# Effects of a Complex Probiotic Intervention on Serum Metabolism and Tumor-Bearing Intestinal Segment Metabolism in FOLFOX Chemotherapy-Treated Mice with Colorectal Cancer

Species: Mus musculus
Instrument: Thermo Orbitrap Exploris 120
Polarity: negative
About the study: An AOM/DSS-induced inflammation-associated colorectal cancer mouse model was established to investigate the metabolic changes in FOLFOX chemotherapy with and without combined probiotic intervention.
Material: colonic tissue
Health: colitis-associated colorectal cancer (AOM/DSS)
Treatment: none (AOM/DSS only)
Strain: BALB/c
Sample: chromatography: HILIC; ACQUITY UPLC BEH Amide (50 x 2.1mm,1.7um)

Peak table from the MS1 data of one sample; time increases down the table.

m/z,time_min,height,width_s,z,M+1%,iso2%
399.954,3.22,9.9e4,10,-,-,-
214.012,3.22,9.6e4,6,-,-,-
292.166,3.22,9.6e4,4,-,-,-
416.897,3.22,9.5e4,9,-,-,-
290.060,3.22,9.1e4,3,-,-,-
301.977,3.23,8.2e4,10,-,-,-
145.061,3.24,4.0e5,4,-,-,-
136.964,3.24,3.9e5,3,-,-,-
185.093,3.24,2.3e5,3,-,-,-
231.941,3.24,2.2e5,3,-,-,-
313.944,3.24,1.8e5,3,-,-,-
215.967,3.24,1.7e5,4,-,-,-
329.918,3.24,1.6e5,3,-,-,-
174.992,3.24,1.4e5,14,-,-,-
481.957,3.24,1.1e5,8,-,-,-
246.013,3.24,9.5e4,3,-,-,-
202.083,3.24,9.3e4,3,-,-,-
286.188,3.24,8.2e4,4,-,-,-
199.035,3.25,5.3e5,4,-,-,-
219.977,3.25,2.7e5,8,-,-,-
203.999,3.25,1.7e5,7,-,-,-
560.985,3.25,1.3e5,7,-,-,-
230.039,3.25,1.2e5,4,-,-,-
359.013,3.25,1.1e5,7,-,-,-
381.005,3.27,3.7e5,8,1,20,16
360.931,3.27,3.0e5,8,-,-,-
376.962,3.27,1.5e5,7,-,-,-
363.905,3.27,1.2e5,6,-,-,-
96.969,3.27,1.1e5,8,-,-,-
254.014,3.28,6.4e5,7,-,-,-
306.039,3.28,4.8e5,3,-,-,-
283.027,3.28,4.8e5,7,1,18,13
331.054,3.28,3.4e5,3,-,-,-
236.004,3.28,1.9e5,8,-,-,-
235.953,3.28,1.7e5,5,-,-,-
318.921,3.28,1.6e5,7,-,-,-
238.993,3.28,1.2e5,13,-,-,-
175.072,3.29,9.0e5,3,-,-,-
262.954,3.29,6.6e5,4,-,-,-
344.957,3.29,5.3e5,4,-,-,-
216.098,3.29,4.2e5,3,-,-,-
360.988,3.29,4.1e5,4,-,-,-
365.030,3.29,3.7e5,4,1,20,-
463.008,3.29,2.9e5,6,1,17,15
260.049,3.29,2.8e5,4,-,-,-
442.934,3.29,2.2e5,4,-,-,-
194.905,3.29,2.0e5,8,-,-,-
524.937,3.29,2.0e5,4,-,-,-
130.050,3.29,1.9e5,4,-,-,-
220.944,3.29,1.8e5,4,-,-,-
320.996,3.29,1.7e5,6,-,-,-
278.985,3.29,1.6e5,4,-,-,-
458.965,3.29,1.5e5,4,-,-,-
400.924,3.29,1.1e5,4,-,-,-
405.973,3.29,1.1e5,2,-,-,-
429.124,3.29,1.1e5,3,-,-,-
347.931,3.29,9.3e4,3,-,-,-
363.962,3.29,9.0e4,2,-,-,-
590.966,3.30,5.6e5,2,-,-,-
508.963,3.30,5.5e5,3,-,-,-
426.960,3.30,5.2e5,3,-,-,-
327.045,3.30,5.1e5,3,-,-,-
442.991,3.30,3.5e5,3,-,-,-
466.952,3.30,3.5e5,2,-,-,-
548.955,3.30,3.4e5,2,-,-,-
672.969,3.30,3.3e5,3,-,-,-
402.998,3.30,3.0e5,4,-,-,-
630.958,3.30,2.9e5,2,-,-,-
485.001,3.30,2.3e5,3,-,-,-
524.994,3.30,2.3e5,2,-,-,-
384.949,3.30,2.2e5,3,-,-,-
606.939,3.30,1.8e5,3,-,-,-
545.012,3.30,1.7e5,3,-,-,-
567.005,3.30,1.5e5,6,-,-,-
688.941,3.30,9.4e4,13,-,-,-
170.043,3.31,4.5e5,5,-,-,-
647.940,3.31,9.4e4,13,-,-,-
649.008,3.31,9.2e4,16,-,-,-
204.970,3.33,3.5e5,15,-,-,-
158.009,3.33,3.3e5,5,-,-,-
116.972,3.33,1.1e5,21,-,-,-
316.049,3.34,1.2e6,3,-,-,-
398.052,3.34,1.1e6,4,1,9,-
480.055,3.34,1.0e6,4,1,14,-
646.039,3.34,1.0e6,4,1,14,-
564.037,3.34,9.1e5,4,1,17,-
540.075,3.34,8.3e5,3,1,16,-
234.046,3.34,8.0e5,3,-,-,-
283.112,3.34,7.7e5,3,-,-,-
246.108,3.34,7.1e5,3,-,-,-
482.034,3.34,7.0e5,4,-,-,-
152.044,3.34,6.6e5,3,-,-,-
215.039,3.34,6.1e5,3,-,-,-
127.001,3.34,5.6e5,5,-,-,-
670.001,3.34,4.7e5,3,-,-,-
622.078,3.34,4.6e5,3,-,-,-
365.115,3.34,4.5e5,2,-,-,-
400.031,3.34,4.2e5,4,-,-,-
668.021,3.34,4.1e5,4,-,-,-
447.118,3.34,4.0e5,3,-,-,-
